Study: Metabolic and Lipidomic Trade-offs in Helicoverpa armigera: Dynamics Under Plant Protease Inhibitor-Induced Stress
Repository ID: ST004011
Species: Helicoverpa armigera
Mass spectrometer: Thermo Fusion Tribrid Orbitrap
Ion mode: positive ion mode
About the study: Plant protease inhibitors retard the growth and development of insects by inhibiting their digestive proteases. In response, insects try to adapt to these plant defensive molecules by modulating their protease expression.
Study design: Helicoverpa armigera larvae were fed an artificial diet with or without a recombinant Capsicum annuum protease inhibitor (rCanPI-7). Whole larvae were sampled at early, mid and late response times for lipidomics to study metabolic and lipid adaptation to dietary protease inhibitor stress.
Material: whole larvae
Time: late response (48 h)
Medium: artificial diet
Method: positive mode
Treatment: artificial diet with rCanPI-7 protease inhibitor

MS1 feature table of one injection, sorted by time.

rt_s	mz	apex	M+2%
31	833.333	6.4e4	-
33	553.258	4.2e5	-
33	1105.509	1.9e5	-
33	365.103	1.7e5	-
33	384.769	7.7e4	-
33	825.453	7.0e4	-
35	610.316	6.3e5	-
35	399.221	5.8e5	-
35	511.248	4.6e5	-
35	494.183	3.6e5	-
35	485.355	3.2e5	-
35	610.279	3.2e5	-
35	707.332	3.0e5	-
35	607.378	2.2e5	-
35	456.206	2.2e5	-
35	537.263	2.1e5	-
35	569.289	2.0e5	-
35	268.102	1.8e5	-
35	286.138	1.7e5	-
35	384.193	1.7e5	-
35	567.274	1.6e5	-
35	723.327	1.6e5	-
35	388.156	1.5e5	-
35	519.189	1.4e5	-
35	665.321	1.4e5	-
35	433.205	1.3e5	-
35	428.211	1.1e5	-
35	760.431	1.1e5	-
35	325.111	1.1e5	-
35	527.242	1.0e5	-
35	493.226	9.4e4	-
35	666.342	9.0e4	-
35	729.337	8.1e4	-
35	851.421	7.8e4	-
35	560.324	7.4e4	-
35	626.274	7.3e4	-
35	328.137	7.3e4	-
35	486.252	7.1e4	-
35	314.169	7.1e4	-
35	584.264	6.8e4	-
35	472.272	6.8e4	-
35	640.326	6.7e4	-
35	522.200	6.4e4	-
35	564.355	6.0e4	-
35	407.190	5.2e4	-
35	258.179	5.2e4	-
35	270.143	4.8e4	-
35	273.142	4.8e4	-
35	253.117	4.8e4	-
35	893.394	4.6e4	-
35	398.201	4.4e4	-
35	428.247	4.3e4	-
37	478.167	5.9e5	-
37	282.047	4.6e5	-
37	553.294	4.6e5	-
37	307.042	3.5e5	-
37	334.051	3.4e5	-
37	343.159	3.2e5	-
37	336.153	3.1e5	-
37	362.237	2.7e5	-
37	294.153	2.6e5	-
37	279.132	2.5e5	-
37	273.046	2.4e5	-
37	340.257	2.3e5	-
37	395.092	2.2e5	-
37	381.077	2.0e5	-
37	557.144	2.0e5	-
37	279.189	1.9e5	-
37	648.271	1.8e5	-
37	261.129	1.7e5	-
37	270.116	1.6e5	-
37	302.169	1.5e5	-
37	345.056	1.5e5	-
37	286.174	1.4e5	-
37	541.258	1.4e5	-
37	272.158	1.3e5	-
37	432.277	1.3e5	-
37	265.153	1.2e5	-
37	343.195	1.2e5	-
37	549.203	1.2e5	-
37	716.357	1.2e5	-
37	388.251	1.2e5	-
37	276.142	1.2e5	-
37	543.129	1.1e5	-
37	381.114	1.1e5	-
37	316.184	1.0e5	-
37	499.247	9.5e4	-
37	379.147	9.0e4	-
37	413.200	8.6e4	-
37	327.199	8.4e4	-
37	330.200	8.3e4	-
37	476.303	8.2e4	-
37	395.130	7.8e4	-
37	453.340	7.6e4	-
37	591.214	7.1e4	-
37	520.329	7.0e4	-
37	670.336	6.9e4	-
37	260.051	6.8e4	-
37	324.093	6.7e4	-
37	426.232	6.7e4	-
